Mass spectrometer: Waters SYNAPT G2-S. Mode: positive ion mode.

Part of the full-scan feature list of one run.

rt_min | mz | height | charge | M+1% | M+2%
1.54 | 163.034 | 1.6e2 | - | - | -
1.54 | 111.964 | 1.5e2 | - | - | -
1.54 | 101.957 | 1.5e2 | - | - | -
1.54 | 213.887 | 1.2e2 | - | - | -
1.56 | 170.093 | 3.3e2 | - | - | -
1.56 | 429.250 | 2.9e2 | - | - | -
1.56 | 182.981 | 1.4e2 | - | - | -
1.58 | 143.954 | 3.2e2 | - | - | -
1.58 | 136.923 | 2.1e2 | - | - | -
1.58 | 241.879 | 1.7e2 | - | - | -
1.60 | 140.998 | 3.5e2 | - | - | -
1.60 | 194.114 | 3.4e2 | - | - | -
1.60 | 135.074 | 2.0e2 | - | - | -
1.60 | 122.054 | 1.7e2 | - | - | -
1.60 | 197.125 | 1.6e2 | - | - | -
1.63 | 125.980 | 4.9e2 | - | - | -
1.63 | 258.885 | 3.4e2 | - | - | -
1.63 | 110.002 | 2.4e2 | - | - | -
1.63 | 241.883 | 2.2e2 | - | - | -
1.63 | 131.075 | 1.4e2 | - | - | -
1.65 | 136.916 | 2.6e2 | - | - | -
1.65 | 133.921 | 1.7e2 | - | - | -
1.67 | 170.975 | 5.2e2 | - | - | -
1.67 | 140.063 | 2.3e2 | - | - | -
1.67 | 105.027 | 2.0e2 | - | - | -
1.67 | 142.954 | 1.4e2 | - | - | -
1.72 | 246.862 | 2.7e2 | - | - | -
1.72 | 145.029 | 2.1e2 | - | - | -
1.72 | 155.970 | 1.7e2 | - | - | -
1.72 | 193.160 | 1.2e2 | - | - | -
1.74 | 114.956 | 2.6e2 | - | - | -
1.74 | 160.959 | 2.2e2 | - | - | -
1.74 | 176.979 | 2.2e2 | - | - | -
1.74 | 119.080 | 1.8e2 | - | - | -
1.74 | 115.960 | 1.2e2 | - | - | -
1.75 | 156.037 | 4.8e2 | - | - | -
1.75 | 172.129 | 4.0e2 | - | - | -
1.75 | 103.949 | 2.7e2 | - | - | -
1.75 | 98.964 | 2.6e2 | - | - | -
1.75 | 219.934 | 2.5e2 | - | - | -
1.75 | 138.963 | 2.0e2 | - | - | -
1.75 | 170.111 | 1.2e2 | - | - | -
1.77 | 149.017 | 3.2e2 | - | - | -
1.77 | 229.136 | 2.3e2 | - | - | -
1.77 | 383.262 | 2.1e2 | - | - | -
1.77 | 177.125 | 1.6e2 | - | - | -
1.77 | 236.938 | 1.5e2 | - | - | -
1.77 | 96.965 | 1.4e2 | - | - | -
1.77 | 275.883 | 1.4e2 | - | - | -
1.77 | 192.932 | 1.1e2 | - | - | -
1.79 | 191.140 | 6.8e2 | - | - | -
1.79 | 109.963 | 3.4e2 | - | - | -
1.79 | 270.890 | 1.3e2 | - | - | -
1.79 | 264.901 | 1.2e2 | - | - | -
1.81 | 268.910 | 4.1e2 | - | - | -
1.81 | 190.940 | 1.3e2 | - | - | -
1.81 | 182.025 | 1.2e2 | - | - | -
1.81 | 219.895 | 1.0e2 | - | - | -
1.83 | 150.911 | 1.6e2 | - | - | -
1.85 | 102.006 | 4.8e2 | - | - | -
1.85 | 111.962 | 4.6e2 | - | - | -
1.85 | 95.967 | 3.6e2 | - | - | -
1.85 | 192.935 | 2.9e2 | - | - | -
1.85 | 144.975 | 1.6e2 | - | - | -
1.88 | 194.113 | 4.9e2 | - | - | -
1.88 | 301.075 | 3.6e2 | - | - | -
1.88 | 143.954 | 2.6e2 | - | - | -
1.88 | 240.888 | 1.6e2 | - | - | -
1.92 | 195.908 | 6.1e2 | - | - | -
1.92 | 120.006 | 3.4e2 | - | - | -
1.92 | 247.893 | 2.1e2 | - | - | -
1.94 | 111.963 | 2.8e2 | - | - | -
1.94 | 181.104 | 2.4e2 | - | - | -
1.94 | 172.970 | 1.5e2 | - | - | -
1.94 | 112.961 | 1.0e2 | - | - | -
1.94 | 124.965 | 9.3e1 | - | - | -
1.96 | 127.973 | 5.2e2 | - | - | -
1.96 | 141.977 | 4.7e2 | - | - | -
1.96 | 100.950 | 4.4e2 | - | - | -
1.96 | 136.925 | 4.4e2 | - | - | -
1.96 | 201.883 | 1.9e2 | - | - | -
1.96 | 140.062 | 1.5e2 | - | - | -
1.96 | 280.871 | 1.4e2 | - | - | -
1.98 | 230.887 | 5.8e2 | - | - | -
1.98 | 126.965 | 4.2e2 | - | - | -
1.98 | 192.944 | 3.5e2 | - | - | -
1.98 | 191.934 | 2.8e2 | - | - | -
1.98 | 241.883 | 2.8e2 | - | - | -
1.98 | 138.966 | 2.7e2 | - | - | -
1.98 | 307.864 | 2.1e2 | - | - | -
1.98 | 258.884 | 2.0e2 | - | - | -
1.98 | 127.951 | 1.8e2 | - | - | -
1.98 | 114.978 | 1.0e2 | - | - | -
1.98 | 357.845 | 7.5e1 | - | - | -
2.00 | 156.037 | 6.1e2 | - | - | -
2.00 | 279.865 | 2.7e2 | - | - | -
2.00 | 222.956 | 2.0e2 | - | - | -
2.00 | 222.123 | 1.5e2 | - | - | -
2.01 | 126.981 | 2.7e2 | - | - | -
2.01 | 162.931 | 1.7e2 | - | - | -
2.03 | 142.958 | 3.7e2 | - | - | -
2.03 | 130.002 | 2.4e2 | - | - | -
2.03 | 236.936 | 2.1e2 | - | - | -
2.03 | 195.115 | 1.6e2 | - | - | -
2.03 | 86.946 | 1.5e2 | - | - | -
2.03 | 152.974 | 1.4e2 | - | - | -
2.03 | 112.949 | 1.2e2 | - | - | -
2.05 | 190.929 | 2.8e2 | - | - | -
2.05 | 162.933 | 2.5e2 | - | - | -
2.05 | 197.125 | 2.4e2 | - | - | -
2.05 | 173.075 | 2.0e2 | - | - | -
2.05 | 149.077 | 1.8e2 | - | - | -
2.05 | 130.960 | 1.6e2 | - | - | -
2.05 | 189.935 | 1.6e2 | - | - | -
2.05 | 177.121 | 1.5e2 | - | - | -
2.07 | 95.966 | 4.7e2 | - | - | -
2.07 | 172.972 | 1.6e2 | - | - | -
2.07 | 101.958 | 1.5e2 | - | - | -
2.07 | 89.933 | 1.4e2 | - | - | -
2.07 | 138.983 | 1.4e2 | - | - | -
2.07 | 154.983 | 1.2e2 | - | - | -
2.08 | 139.958 | 3.8e2 | - | - | -
2.08 | 429.245 | 3.7e2 | - | - | -
2.08 | 114.958 | 3.0e2 | - | - | -
2.08 | 179.058 | 2.0e2 | - | - | -
2.13 | 140.956 | 2.5e2 | - | - | -
2.13 | 112.963 | 2.1e2 | - | - | -
2.13 | 122.053 | 1.9e2 | - | - | -
2.13 | 207.982 | 1.6e2 | - | - | -
2.13 | 159.964 | 1.5e2 | - | - | -
2.13 | 145.949 | 1.4e2 | - | - | -
2.13 | 135.074 | 1.4e2 | - | - | -
2.13 | 90.970 | 9.5e1 | - | - | -
2.15 | 142.954 | 2.1e2 | - | - | -
2.15 | 272.878 | 1.9e2 | - | - | -
2.15 | 213.887 | 1.6e2 | - | - | -
2.15 | 197.131 | 1.6e2 | - | - | -
2.15 | 86.010 | 1.5e2 | - | - | -
2.15 | 140.089 | 1.0e2 | - | - | -
2.17 | 413.274 | 2.8e2 | - | - | -
2.17 | 124.949 | 2.1e2 | - | - | -
2.17 | 261.909 | 1.2e2 | - | - | -
2.19 | 195.909 | 4.7e2 | - | - | -
2.19 | 246.861 | 2.9e2 | - | - | -
2.19 | 172.128 | 2.5e2 | - | - | -
2.19 | 151.916 | 2.1e2 | - | - | -
2.21 | 191.138 | 8.7e2 | - | - | -
2.21 | 131.076 | 2.6e2 | - | - | -
2.21 | 177.951 | 1.0e2 | - | - | -
2.23 | 182.957 | 3.5e2 | - | - | -
2.23 | 144.987 | 1.8e2 | - | - | -
2.25 | 184.990 | 4.3e2 | - | - | -
2.25 | 174.144 | 2.7e2 | - | - | -
2.25 | 133.059 | 1.3e2 | - | - | -
2.25 | 96.930 | 1.1e2 | - | - | -
2.27 | 200.141 | 4.4e2 | - | - | -
2.27 | 193.926 | 3.9e2 | - | - | -
2.27 | 177.944 | 2.8e2 | - | - | -
2.27 | 154.976 | 2.3e2 | - | - | -
2.29 | 140.961 | 4.2e2 | - | - | -
2.29 | 219.933 | 2.0e2 | - | - | -
2.29 | 145.029 | 1.7e2 | - | - | -
2.29 | 140.993 | 1.6e2 | - | - | -
2.29 | 384.270 | 9.0e1 | - | - | -
2.31 | 131.945 | 1.6e2 | - | - | -
2.31 | 143.953 | 1.4e2 | - | - | -
2.31 | 288.920 | 1.0e2 | - | - | -
2.35 | 105.027 | 2.0e2 | - | - | -
2.36 | 214.138 | 1.6e2 | - | - | -
2.38 | 214.914 | 4.5e2 | - | - | -
2.38 | 104.002 | 4.1e2 | - | - | -
2.38 | 149.018 | 2.7e2 | - | - | -
2.38 | 172.971 | 2.0e2 | - | - | -
2.38 | 250.118 | 1.6e2 | - | - | -
2.38 | 192.141 | 1.5e2 | - | - | -
2.40 | 138.958 | 2.5e2 | - | - | -
2.40 | 184.990 | 2.4e2 | - | - | -
2.40 | 94.958 | 2.1e2 | - | - | -
2.40 | 120.005 | 1.8e2 | - | - | -
2.40 | 194.932 | 1.5e2 | - | - | -
2.42 | 156.955 | 2.3e2 | - | - | -
2.42 | 187.122 | 1.8e2 | - | - | -
2.42 | 189.935 | 1.6e2 | - | - | -
2.42 | 247.890 | 1.6e2 | - | - | -
2.43 | 134.936 | 3.4e2 | - | - | -
2.43 | 101.958 | 1.0e2 | - | - | -
2.45 | 193.926 | 3.7e2 | - | - | -
2.45 | 246.862 | 2.8e2 | - | - | -
2.45 | 177.122 | 2.2e2 | - | - | -
2.45 | 109.963 | 1.8e2 | - | - | -
2.45 | 56.935 | 1.0e2 | - | - | -
2.47 | 238.894 | 2.3e2 | - | - | -
2.47 | 218.924 | 1.3e2 | - | - | -
2.49 | 110.002 | 3.1e2 | - | - | -
2.49 | 312.326 | 2.1e2 | - | - | -
2.49 | 220.932 | 1.4e2 | - | - | -
2.49 | 207.981 | 1.2e2 | - | - | -
2.49 | 172.977 | 1.1e2 | - | - | -
2.49 | 218.865 | 1.0e2 | - | - | -
2.51 | 170.973 | 4.9e2 | - | - | -
